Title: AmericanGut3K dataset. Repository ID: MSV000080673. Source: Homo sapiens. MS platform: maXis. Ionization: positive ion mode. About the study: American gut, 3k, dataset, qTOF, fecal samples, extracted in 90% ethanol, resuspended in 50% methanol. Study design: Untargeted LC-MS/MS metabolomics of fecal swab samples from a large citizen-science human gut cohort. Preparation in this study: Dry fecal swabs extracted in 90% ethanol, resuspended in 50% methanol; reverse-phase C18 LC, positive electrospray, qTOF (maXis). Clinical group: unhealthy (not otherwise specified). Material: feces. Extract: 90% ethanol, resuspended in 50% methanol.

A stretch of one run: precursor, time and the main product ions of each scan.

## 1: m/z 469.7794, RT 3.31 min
461.265 48
276.155 20
254.145 41
221.143 21
217.107 19
210.116 45
188.105 58
177.113 75
173.082 19
166.092 52
133.086 100
103.038 45
89.061 84
87.044 15

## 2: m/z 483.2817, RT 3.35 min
265.166 10
243.152 11
232.130 14
221.140 20
210.117 28
199.124 11
188.102 20
177.112 65
166.091 26
155.097 10
144.078 28
133.086 90
102.068 10
89.060 100

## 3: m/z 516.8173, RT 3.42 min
265.168 7
243.154 11
221.138 24
199.128 29
177.112 58
155.099 26
146.095 7
134.089 7
133.086 100
124.082 18
102.069 7
89.060 95
87.043 6
80.055 6

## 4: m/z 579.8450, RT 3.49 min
579.843 100
577.872 18
571.828 23
571.332 53
568.856 22
276.158 17
254.146 25
221.138 19
210.117 16
177.113 29
166.090 21
144.077 15
133.086 80
89.061 58

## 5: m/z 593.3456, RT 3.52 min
593.352 10
590.319 15
265.168 9
254.143 16
232.130 12
221.139 25
210.117 23
188.104 22
177.112 55
166.091 29
155.099 11
144.078 22
133.086 100
89.060 76

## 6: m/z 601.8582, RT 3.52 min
601.859 100
599.883 20
594.347 17
593.847 47
593.345 65
591.369 17
590.867 21
232.129 20
221.138 19
188.103 15
177.114 32
144.078 27
133.088 67
89.061 71

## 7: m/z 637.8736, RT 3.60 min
637.868 13
634.894 11
276.156 9
243.154 10
232.131 26
221.141 19
210.117 16
188.105 17
177.112 46
166.091 31
144.076 11
133.086 100
89.060 75
87.043 11

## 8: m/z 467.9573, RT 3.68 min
435.261 14
221.141 20
215.127 93
199.124 14
188.104 14
177.110 48
166.089 22
155.102 24
133.085 100
131.065 14
125.097 16
102.068 20
89.060 89
87.043 18

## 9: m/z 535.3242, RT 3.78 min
533.254 26
265.162 13
254.145 7
221.140 21
199.125 15
177.112 68
168.106 14
155.099 33
146.092 11
133.086 100
124.081 23
102.068 13
89.060 77
80.054 10

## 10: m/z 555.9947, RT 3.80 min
548.330 17
243.152 26
221.138 31
215.130 100
210.118 17
188.103 33
177.113 81
166.091 23
155.102 21
146.094 20
133.086 100
124.083 20
89.060 78
87.046 20

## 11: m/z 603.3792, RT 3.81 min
603.378 16
586.356 8
585.351 17
568.337 5
567.335 15
303.182 7
259.154 14
216.134 10
215.128 100
133.087 14
89.060 9

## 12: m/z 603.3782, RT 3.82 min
603.379 22
586.349 6
585.349 14
567.338 16
303.180 12
259.155 15
216.129 8
215.128 100
197.118 7
177.114 6
133.087 9
89.059 8
87.045 4

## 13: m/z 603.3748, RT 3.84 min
603.379 21
601.677 21
601.332 28
594.339 7
585.344 11
567.330 14
347.206 7
303.179 13
259.153 13
216.133 8
215.129 100
177.114 10
133.086 16
89.061 13

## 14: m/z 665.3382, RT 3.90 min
665.337 100
662.390 7
649.672 5
607.332 20
462.173 5
451.214 6
447.675 5
423.144 5
397.126 5
380.169 6
364.246 7
212.135 6
133.087 12
87.043 8

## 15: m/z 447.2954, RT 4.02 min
447.293 100
445.281 4
445.249 4
444.723 5
430.240 4
428.312 4
427.751 12
427.241 4
262.134 4
237.079 7
215.133 6
193.053 7
177.114 5
89.120 4

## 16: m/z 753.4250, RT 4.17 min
753.425 100
751.924 7
751.400 6
750.490 10
749.480 6
669.419 8
664.544 6
646.300 7
601.703 7
425.029 6
250.807 7
231.175 6
229.143 15
174.098 8

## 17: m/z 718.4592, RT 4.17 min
718.465 81
715.438 9
715.244 9
714.447 8
683.404 7
682.885 9
603.262 11
396.224 8
331.212 8
200.137 27
199.134 100
177.117 7
133.088 15
90.980 8

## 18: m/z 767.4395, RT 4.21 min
767.437 100
765.419 7
764.486 8
704.268 4
687.431 9
672.312 4
356.150 4
254.143 4
221.128 5
201.143 6
199.132 12
177.133 5
167.087 4
157.097 4

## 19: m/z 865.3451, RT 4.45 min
865.355 100
863.455 14
861.381 9
837.367 9
759.480 13
678.222 9
596.859 9
430.137 17
351.130 8
347.151 9
281.104 9
243.161 9
237.074 9
82.039 8

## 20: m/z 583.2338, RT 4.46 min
583.235 100
580.334 40
579.990 14
533.693 12
525.205 14
523.215 43
481.263 15
463.191 18
343.152 23
298.714 13
203.139 18
177.109 15
89.054 18
87.045 15

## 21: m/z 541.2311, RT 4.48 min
541.232 100
539.218 27
538.256 14
512.287 15
507.740 12
500.274 12
481.256 11
444.185 17
361.154 12
219.136 14
200.156 12
199.136 13
177.115 18
146.091 12

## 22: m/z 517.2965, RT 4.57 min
517.298 100
515.345 17
515.293 21
491.206 12
457.145 10
437.245 10
211.163 10
203.174 18
183.116 9
177.108 11
171.140 15
133.085 13
131.088 17
85.029 11

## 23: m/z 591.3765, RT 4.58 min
591.374 100
589.801 15
589.355 25
589.289 12
576.912 12
501.279 15
364.051 12
305.158 13
221.141 16
168.111 15
144.972 11
132.071 12
90.049 13
89.061 23

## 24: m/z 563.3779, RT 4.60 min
563.378 100
561.327 34
556.802 6
547.339 5
529.208 6
521.311 5
263.186 5
221.135 5
183.138 5
172.155 6
155.120 5
133.086 7
89.058 5
87.046 5

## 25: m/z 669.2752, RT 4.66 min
669.275 100
611.261 31
609.247 26
566.116 14
557.961 14
549.230 14
489.216 14
251.808 15
177.107 19
169.121 18
133.089 17
129.074 15
103.020 17
81.074 14

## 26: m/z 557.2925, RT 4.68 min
557.292 100
555.279 4
555.242 4
541.406 3
415.268 3
332.154 3
325.175 3
276.781 4
241.182 6
237.128 3
194.099 3
133.089 8
117.090 5
87.045 5

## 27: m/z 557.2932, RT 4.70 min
557.293 100
555.320 6
555.251 12
519.313 8
472.119 6
461.220 7
435.199 6
304.154 6
303.160 5
263.241 6
225.183 6
215.128 5
163.151 5
133.084 11

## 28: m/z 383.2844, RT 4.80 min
365.255 11
172.142 14
171.138 100

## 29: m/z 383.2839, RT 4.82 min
365.254 11
172.142 13
171.138 100

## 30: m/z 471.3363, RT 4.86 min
454.308 5
453.306 18
172.142 11
171.138 100

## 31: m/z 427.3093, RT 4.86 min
410.285 5
409.283 15
172.141 12
171.138 100

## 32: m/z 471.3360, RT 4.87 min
454.310 4
453.307 16
172.142 11
171.139 100
89.059 4

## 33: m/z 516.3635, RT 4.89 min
514.359 23
498.335 4
497.332 19
172.142 10
171.138 100
133.087 5

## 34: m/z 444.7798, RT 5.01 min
427.295 5
177.113 8
172.144 10
171.139 100
171.105 4
127.111 9
124.080 5
89.058 7

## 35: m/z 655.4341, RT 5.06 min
655.435 19
390.272 12
389.268 51
372.261 30
371.258 100
353.246 13
326.258 14
325.256 51
307.240 7
243.138 7
199.146 6
147.118 11
145.104 7
98.983 10

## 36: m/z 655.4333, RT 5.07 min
655.431 27
653.269 6
390.273 21
389.269 62
372.261 29
371.258 100
354.252 5
353.248 19
335.236 8
326.256 11
325.253 55
147.117 14
145.101 5
98.984 15

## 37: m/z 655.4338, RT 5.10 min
655.433 41
653.261 10
390.277 19
389.267 83
372.264 46
371.259 100
357.154 11
353.247 24
343.132 16
326.258 11
325.254 41
267.170 16
209.154 11
98.985 40

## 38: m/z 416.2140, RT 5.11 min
135.082 12
129.055 5
120.089 19
119.086 100
107.085 4

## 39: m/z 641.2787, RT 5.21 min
641.279 100
639.302 66
582.257 4
581.262 17
580.280 3
579.275 7
521.236 5
461.218 5
326.256 4
323.254 3
257.194 3
200.154 7
199.148 14
129.071 5

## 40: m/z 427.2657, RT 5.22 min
427.263 15
425.251 12
425.205 8
409.249 12
408.250 15
365.208 13
329.244 6
328.292 7
286.245 24
285.243 100
256.255 6
216.064 10
211.149 8
155.012 7

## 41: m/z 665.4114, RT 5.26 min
665.409 100
663.427 34
662.414 29
661.393 15
647.313 9
401.176 10
357.147 61
354.179 13
353.174 11
339.256 9
337.161 10
335.163 33
199.150 11
155.100 10

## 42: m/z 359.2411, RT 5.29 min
359.243 100
357.285 17
357.250 14
357.146 66
341.248 8
339.259 11
280.230 13
275.950 8
249.113 8
222.158 8
210.028 10
161.138 21
149.094 8
123.126 14

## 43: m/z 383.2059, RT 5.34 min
383.203 100
381.181 9
337.239 7
323.183 15
323.157 8
277.226 6
259.995 7
255.141 6
253.072 7
247.167 6
241.064 6
189.168 9
175.099 8
95.086 7

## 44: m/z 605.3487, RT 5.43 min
605.354 100
602.407 10
595.496 6
433.761 6
371.162 6
363.215 5
303.197 6
245.196 7
199.172 6
199.136 8
133.096 6
117.069 6
95.089 7
87.046 7

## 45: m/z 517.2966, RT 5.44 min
517.298 100
514.254 8
472.178 10
458.352 7
396.200 9
373.188 7
364.300 8
335.231 14
277.211 14
227.208 8
203.049 7
199.128 8
188.151 8
188.107 10

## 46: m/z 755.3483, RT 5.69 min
755.348 89
753.493 10
753.368 100
696.330 11
695.331 26
694.364 7
693.349 34
635.330 11
633.318 11
575.278 16
573.301 8
455.231 8
393.240 8
171.115 10

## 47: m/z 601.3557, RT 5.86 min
601.356 100
599.439 11
583.413 11
525.311 9
361.239 10
301.214 18
229.218 9
213.185 56
177.114 12
157.122 9
133.089 14
131.091 9
89.063 9
87.043 10

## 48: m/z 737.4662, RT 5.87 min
737.466 100
735.479 30
735.384 5
734.474 25
733.474 21
679.380 7
490.819 4
399.187 7
385.183 5
213.186 8
143.088 4
133.099 6
118.085 5
89.062 7

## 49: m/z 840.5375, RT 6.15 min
840.539 100
837.509 1
836.588 2
639.357 2
228.206 2
227.201 3

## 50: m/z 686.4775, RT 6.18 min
686.478 5
228.205 15
227.201 100
177.112 5
133.086 7
89.060 6

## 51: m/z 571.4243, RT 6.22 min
571.425 9
554.399 5
553.395 16
228.205 16
227.201 100
133.086 4

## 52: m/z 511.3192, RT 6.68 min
511.318 100
509.313 4
500.326 4
256.235 19
255.232 82
227.201 20
177.114 4
133.085 13
89.060 11

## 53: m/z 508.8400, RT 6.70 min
507.289 5
500.330 4
257.243 4
256.237 18
255.233 100
228.205 11
227.201 45
133.086 13
89.060 7

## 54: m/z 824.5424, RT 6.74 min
824.543 100
821.594 1
820.585 2
595.329 2
256.236 2
255.234 3

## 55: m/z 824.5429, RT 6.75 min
824.543 100
820.592 3
595.330 2
256.237 2
255.232 3

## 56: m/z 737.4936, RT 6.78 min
737.493 10
735.487 100

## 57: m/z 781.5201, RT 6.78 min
781.520 11
779.513 100

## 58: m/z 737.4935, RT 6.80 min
737.494 10
735.487 100

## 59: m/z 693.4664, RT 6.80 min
693.467 10
691.461 100

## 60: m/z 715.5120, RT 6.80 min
713.505 12
256.236 18
255.233 100
177.113 4
133.086 9
89.060 6

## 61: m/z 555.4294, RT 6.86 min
555.429 6
538.404 4
537.400 14
256.236 19
255.232 100

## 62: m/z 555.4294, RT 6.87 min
555.431 9
538.404 7
537.400 21
256.236 17
255.233 100

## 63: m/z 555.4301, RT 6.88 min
555.430 7
538.403 6
537.401 19
256.236 17
255.233 100

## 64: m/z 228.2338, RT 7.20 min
228.232 100
226.036 5
221.890 4
210.219 12
203.881 5
202.962 5
201.881 4
168.170 4
85.082 5
84.078 12

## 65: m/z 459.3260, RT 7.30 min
284.265 19
283.264 100
239.244 7
177.111 9
133.086 25
89.060 26

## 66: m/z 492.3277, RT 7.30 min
489.296 5
284.268 16
283.264 100
239.237 5
133.085 9
95.086 4
89.058 10

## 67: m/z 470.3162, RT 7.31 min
470.316 11
284.266 20
283.264 100
239.238 6
188.104 4
133.085 9
89.060 7

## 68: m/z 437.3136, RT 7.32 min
284.267 15
283.263 100
221.139 4
177.113 15
133.085 18
98.984 14
89.060 24
85.100 4
81.070 5

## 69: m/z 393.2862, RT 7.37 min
347.130 6
284.253 9
283.265 100
239.239 22
221.149 10
177.110 7
155.100 7
133.083 16
131.075 7
124.016 7
111.119 7
102.093 8
89.060 33
83.087 8

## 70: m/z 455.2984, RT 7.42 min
455.299 100
444.204 10
338.936 9
333.292 15
309.276 16
284.251 7
260.164 7
228.273 7
217.194 11
199.129 12
183.133 7
178.123 8
173.038 12
143.105 8

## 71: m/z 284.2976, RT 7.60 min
284.294 100
266.257 11
211.208 8
137.132 7
97.101 6
95.086 8
89.057 12

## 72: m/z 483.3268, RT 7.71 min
481.349 100
462.759 5
425.330 7
404.061 7
350.039 10
286.954 7
265.256 11
255.239 5
251.145 6
210.003 7
159.140 6
157.123 6
117.095 9
93.067 5

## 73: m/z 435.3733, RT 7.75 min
392.337 9
376.362 7
311.149 8
305.045 6
283.257 13
267.171 8
189.173 11
188.923 6
163.095 8
123.117 15
116.994 10
98.983 100
84.088 5
83.087 10

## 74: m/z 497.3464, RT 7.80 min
497.343 100
495.567 34
494.808 10
494.562 49
494.309 9
312.301 10
311.295 95
305.282 7
284.190 6
264.225 6
227.193 19
177.109 13
133.087 26
89.060 21

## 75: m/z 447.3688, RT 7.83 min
445.304 8
445.238 9
402.227 7
299.281 7
298.283 30
297.281 100
241.818 7
199.170 6
183.172 22
171.139 7
133.084 8
112.083 6
111.115 6
89.059 11

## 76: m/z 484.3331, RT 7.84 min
313.302 7
312.301 34
311.295 100
227.201 6
188.106 7
177.110 5
173.148 4
166.089 7
133.088 8
97.100 6
89.062 5

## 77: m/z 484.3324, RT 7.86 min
481.260 5
313.306 4
312.298 22
311.295 100
267.269 8
144.077 6
89.061 9

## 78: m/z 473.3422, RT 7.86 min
312.298 31
311.294 100
221.142 6
177.113 12
133.086 24
89.060 25

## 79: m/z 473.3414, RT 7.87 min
312.297 25
311.295 100
267.265 5
221.139 7
177.113 18
133.086 30
89.059 27
87.043 6

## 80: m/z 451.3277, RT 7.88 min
312.295 20
311.294 100
267.266 4
221.134 5
177.112 12
133.084 30
98.988 5
89.060 24

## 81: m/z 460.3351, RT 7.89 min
457.341 9
402.230 5
312.300 12
311.296 100
309.282 7
267.274 5
221.143 6
177.107 8
166.097 10
144.077 6
133.085 19
125.130 6
89.063 12
87.046 6

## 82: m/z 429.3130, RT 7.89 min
397.243 4
312.296 11
311.296 100
227.198 9
221.136 9
171.138 7
139.902 5
133.086 17
95.085 9
89.058 20
88.046 4
85.100 5
85.028 4

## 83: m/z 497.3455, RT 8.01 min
497.344 100
495.567 28
494.573 53
455.818 6
312.305 10
311.295 36
307.137 6
233.087 5
187.060 5
117.088 5
101.059 6
99.080 6
98.980 5
85.104 7

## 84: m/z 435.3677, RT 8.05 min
285.186 5
267.162 10
260.930 5
251.189 5
147.118 5
116.996 11
98.985 100

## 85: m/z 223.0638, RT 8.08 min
223.060 100
209.012 48
207.199 27
205.190 30
200.963 36
198.973 20
191.001 62
160.955 21
149.111 28
142.957 28
125.127 27
114.946 22

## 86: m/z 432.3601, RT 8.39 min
432.358 26
326.308 8
310.210 7
309.199 8
301.107 9
247.011 7
197.010 13
191.104 14
189.094 22
173.093 10
163.111 7
152.080 8
127.111 7
98.984 100

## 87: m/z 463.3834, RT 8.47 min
463.381 38
447.400 15
357.062 10
339.269 7
319.305 8
313.300 8
312.300 10
311.295 100
311.242 9
181.102 8
165.022 8
113.111 10
111.118 13
89.060 12

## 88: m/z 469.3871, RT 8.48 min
469.388 100
467.541 15
467.334 47
467.199 4
466.537 23
466.191 2
441.360 2
367.345 2
289.126 2
227.199 3
189.171 2
175.144 2
89.063 2
81.070 3

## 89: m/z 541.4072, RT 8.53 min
541.406 100
539.525 4
538.618 5
372.095 3
319.130 3
311.297 3
305.270 4
283.273 5
259.152 4
176.150 5
171.137 6
147.117 3
142.024 5
135.120 3

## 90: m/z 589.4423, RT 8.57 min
587.415 40
311.301 15
309.231 8
291.216 16
283.263 8
233.173 39
228.207 15
227.202 20
175.132 57
173.153 37
117.091 100
115.112 43
115.073 8
101.099 8

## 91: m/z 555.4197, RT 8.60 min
555.423 100
524.021 2
501.130 1
459.487 2
373.369 1
301.209 2
271.221 2
255.234 2
244.165 2
228.201 3
227.202 32
199.169 3
186.127 2
98.987 1
